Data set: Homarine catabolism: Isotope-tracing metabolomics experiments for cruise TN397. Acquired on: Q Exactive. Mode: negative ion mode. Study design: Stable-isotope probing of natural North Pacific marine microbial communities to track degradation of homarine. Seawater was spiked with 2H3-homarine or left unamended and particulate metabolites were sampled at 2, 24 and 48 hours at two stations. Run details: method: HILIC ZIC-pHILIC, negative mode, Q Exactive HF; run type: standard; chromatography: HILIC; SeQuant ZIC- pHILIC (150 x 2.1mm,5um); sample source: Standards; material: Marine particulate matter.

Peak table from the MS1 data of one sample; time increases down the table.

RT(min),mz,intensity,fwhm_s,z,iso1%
0.08,115.0026,1.8e5,10,-,-
0.08,63.9914,1.6e5,9,-,-
0.08,99.9246,1.1e5,3,-,-
0.09,110.0237,4.7e5,3,-,-
0.09,175.0619,4.5e5,3,-,-
0.09,85.0396,4.5e5,4,-,-
0.09,127.0503,4.3e5,3,-,-
0.09,84.0192,4.2e5,5,-,-
0.09,161.0462,4.2e5,3,-,-
0.09,112.9982,4.2e5,6,-,-
0.09,98.0348,4.1e5,6,-,-
0.09,149.0460,4.1e5,3,-,-
0.09,67.0289,4.0e5,3,-,-
0.09,87.0188,3.9e5,4,-,-
0.09,138.0663,3.8e5,3,-,-
0.09,162.0665,3.7e5,4,-,-
0.09,146.0351,3.7e5,4,-,-
0.09,116.0243,3.5e5,4,-,-
0.09,112.0393,3.4e5,4,-,-
0.09,101.0345,3.3e5,5,-,-
0.09,128.0343,3.3e5,4,-,-
0.09,99.0553,3.2e5,4,-,-
0.09,126.0299,3.2e5,4,-,-
0.09,151.0504,3.2e5,3,-,-
0.09,88.0029,3.2e5,5,-,-
0.09,133.0398,3.1e5,3,-,-
0.09,178.0615,3.0e5,3,-,-
0.09,115.0138,3.0e5,4,-,-
0.09,115.0390,2.9e5,6,-,-
0.09,89.0134,2.9e5,4,-,-
0.09,179.0567,2.7e5,4,-,-
0.09,160.0508,2.6e5,4,-,-
0.09,176.0459,2.6e5,4,-,-
0.09,154.0613,2.5e5,3,-,-
0.09,187.0620,2.5e5,4,-,-
0.09,112.0029,2.5e5,4,-,-
0.09,173.0462,2.5e5,3,-,-
0.09,135.0555,2.4e5,3,-,-
0.09,191.0569,2.1e5,3,-,-
0.09,147.0304,2.0e5,8,-,-
0.09,103.0389,1.9e5,4,-,-
0.09,104.0243,1.9e5,3,-,-
0.09,165.0410,1.9e5,4,-,-
0.09,79.0290,1.8e5,5,-,-
0.09,96.0192,1.7e5,6,-,-
0.09,115.0502,1.5e5,4,-,-
0.09,108.0444,1.4e5,4,-,-
0.09,202.0731,1.2e5,4,-,-
0.09,128.0455,1.1e5,4,-,-
0.09,141.0660,1.1e5,3,-,-
0.09,190.0617,1.1e5,6,-,-
0.09,123.0302,1.1e5,6,-,-
0.09,112.0142,1.1e5,11,-,-
0.09,201.0777,1.1e5,4,-,-
0.09,124.0394,1.0e5,5,-,-
0.09,84.0443,1.0e5,12,-,-
0.09,112.0505,9.7e4,4,-,-
0.09,88.9869,7.5e4,6,-,-
0.09,142.0401,7.4e4,20,-,-
0.09,143.0353,7.3e4,15,-,-
0.11,135.0303,3.0e5,4,-,-
0.11,137.0459,2.3e5,5,-,-
0.11,189.0777,2.3e5,4,-,-
0.11,151.0616,1.5e5,6,-,-
0.11,174.0666,1.1e5,5,-,-
0.11,115.0291,1.1e5,6,-,-
0.11,147.0555,7.0e4,5,-,-
0.11,200.0574,5.6e4,14,-,-
0.14,117.0181,4.3e5,11,-,-
0.14,98.9657,3.1e5,12,-,-
0.14,211.9462,1.1e5,6,-,-
0.16,273.0766,6.7e4,22,-,-
0.16,61.0430,5.0e4,12,-,-
0.17,61.0039,8.5e4,10,-,-
0.19,61.0267,7.5e4,12,-,-
0.19,134.0462,4.4e4,8,-,-
0.21,122.0349,3.6e5,11,-,-
0.21,124.0506,3.5e5,7,-,-
0.21,158.0464,9.9e4,12,-,-
0.21,216.0889,9.0e4,16,-,-
0.21,116.9333,4.4e4,22,-,-
0.22,146.0715,2.3e5,12,-,-
0.22,174.0779,1.0e5,12,-,-
0.22,94.0399,1.0e5,12,-,-
0.22,164.0822,9.8e4,16,-,-
0.22,200.0938,9.7e4,13,-,-
0.22,151.0391,5.0e4,9,-,-
0.22,227.1049,4.4e4,9,-,-
0.22,243.0997,4.2e4,28,-,-
0.22,176.0936,3.8e4,5,-,-
0.24,134.0714,2.1e5,12,-,-
0.24,113.0345,1.6e5,20,-,-
0.24,114.9351,8.9e4,11,-,-
0.24,155.0354,7.5e4,8,-,-
0.24,203.0933,7.3e4,19,-,-
0.24,201.0890,6.5e4,10,-,-
0.24,110.0712,6.2e4,26,-,-
0.27,119.0604,1.5e5,12,-,-
0.27,188.0934,9.0e4,12,-,-
0.27,146.0463,6.9e4,10,-,-
0.27,228.0887,6.3e4,30,-,-
0.27,134.0544,5.9e4,15,-,-
0.27,172.0703,3.9e4,9,-,-
0.29,124.0506,3.6e5,6,-,-
0.29,172.0622,1.6e5,16,-,-
0.29,184.0623,9.5e4,14,-,-
0.29,119.0353,6.1e4,9,-,-
0.29,178.0726,5.8e4,14,-,-
0.29,237.0893,5.0e4,9,-,-
0.29,196.0625,4.9e4,30,-,-
0.29,137.0540,4.4e4,8,-,-
0.30,169.0512,7.1e4,31,-,-
0.32,171.0669,3.3e5,12,-,-
0.32,230.1048,4.7e4,11,-,-
0.32,134.0462,3.9e4,13,-,-
0.32,148.1123,3.7e4,10,-,-
0.32,93.0195,3.6e4,10,-,-
0.33,211.0734,5.0e4,24,-,-
0.36,96.9687,4.3e5,69,-,-
0.40,227.0576,4.1e4,14,-,-
0.41,124.0505,2.7e5,5,-,-
0.43,99.0076,4.4e4,8,-,-
0.44,61.0271,9.4e4,20,-,-
0.44,96.0192,4.7e4,14,-,-
0.47,114.0550,5.5e4,6,-,-
0.47,115.0138,3.9e4,13,-,-
0.47,116.0343,3.6e4,10,-,-
0.49,143.0353,6.6e4,19,-,-
0.49,149.0824,6.2e4,29,-,-
0.49,473.2829,5.0e4,26,-,-
0.50,146.0463,5.3e4,10,-,-
0.50,146.0544,5.2e4,34,-,-
0.50,63.9913,4.6e4,13,-,-
0.52,61.0430,6.2e4,10,-,-
0.52,212.1324,3.6e4,9,-,-
0.54,95.9749,6.5e4,32,-,-
0.55,174.0666,5.5e4,18,-,-
0.57,155.0355,5.5e4,8,-,-
0.57,149.0541,3.8e4,7,-,-
0.57,178.0727,3.7e4,6,-,-
0.57,151.0505,3.7e4,9,-,-
0.58,124.0505,3.4e5,9,-,-
0.58,137.0459,7.0e4,17,-,-
0.58,80.0242,4.7e4,6,-,-
0.58,121.0590,4.3e4,14,-,-
0.60,249.1777,3.7e4,14,-,-
0.62,114.9351,7.4e4,17,-,-
0.62,273.0766,6.4e4,23,-,-
0.63,102.0549,1.6e5,42,-,-
0.63,215.0094,5.9e4,38,-,-
0.63,193.0727,4.8e4,8,-,-
0.63,131.0434,4.8e4,6,-,-
0.63,134.0462,4.4e4,5,-,-
0.65,94.0035,6.5e4,26,-,-
0.65,176.0823,4.4e4,11,-,-
0.66,214.0803,8.8e4,24,-,-
0.66,80.0106,3.8e4,14,-,-
0.66,248.9007,3.6e4,16,-,-
0.68,87.0440,3.7e5,18,-,-
0.68,248.7660,5.1e4,30,-,-
0.68,116.9334,4.3e4,8,-,-
0.69,91.0389,4.9e4,35,-,-
0.71,61.0269,8.7e4,15,-,-
0.72,61.0173,4.6e5,7,-,-
0.72,113.0233,4.7e4,8,-,-
0.72,99.0552,4.5e4,7,-,-
0.72,227.0237,3.9e4,8,-,-
0.80,76.9868,3.0e5,6,-,-
0.80,143.0353,6.2e4,11,-,-
0.80,124.0461,3.8e4,5,-,-
0.82,142.0401,1.0e5,5,-,-
0.82,204.0885,6.0e4,7,-,-
0.82,112.0141,5.2e4,35,-,-
0.83,103.0389,5.6e4,18,-,-
0.83,116.9334,5.2e4,9,-,-
0.85,169.0513,5.5e4,15,-,-
0.86,134.8936,4.7e4,18,-,-
0.86,115.0026,3.9e4,28,-,-
0.89,135.9700,9.0e4,41,-,-
0.89,214.0805,8.2e4,16,-,-
0.91,122.0349,2.3e5,6,-,-
0.91,61.0270,7.5e4,16,-,-
0.91,228.0696,4.3e4,12,-,-
0.91,159.0303,4.1e4,6,-,-
0.92,61.0175,3.3e5,6,-,-
0.92,201.0889,5.0e4,27,-,-
0.92,211.9118,4.7e4,6,-,-
0.94,206.0463,5.0e4,15,-,-
0.97,213.0892,1.0e5,9,-,-
0.97,149.0824,5.5e4,28,-,-
0.97,99.0553,3.7e4,24,-,-
0.99,112.9845,4.1e4,13,-,-
1.00,196.0624,6.4e4,34,-,-
1.00,249.1782,5.6e4,8,-,-
1.00,80.0106,4.3e4,8,-,-
1.00,218.1045,3.7e4,15,-,-
1.02,61.0044,7.3e4,17,-,-
1.02,119.0353,6.5e4,13,-,-
1.02,125.0710,6.4e4,68,-,-
1.02,215.0094,4.7e4,19,-,-
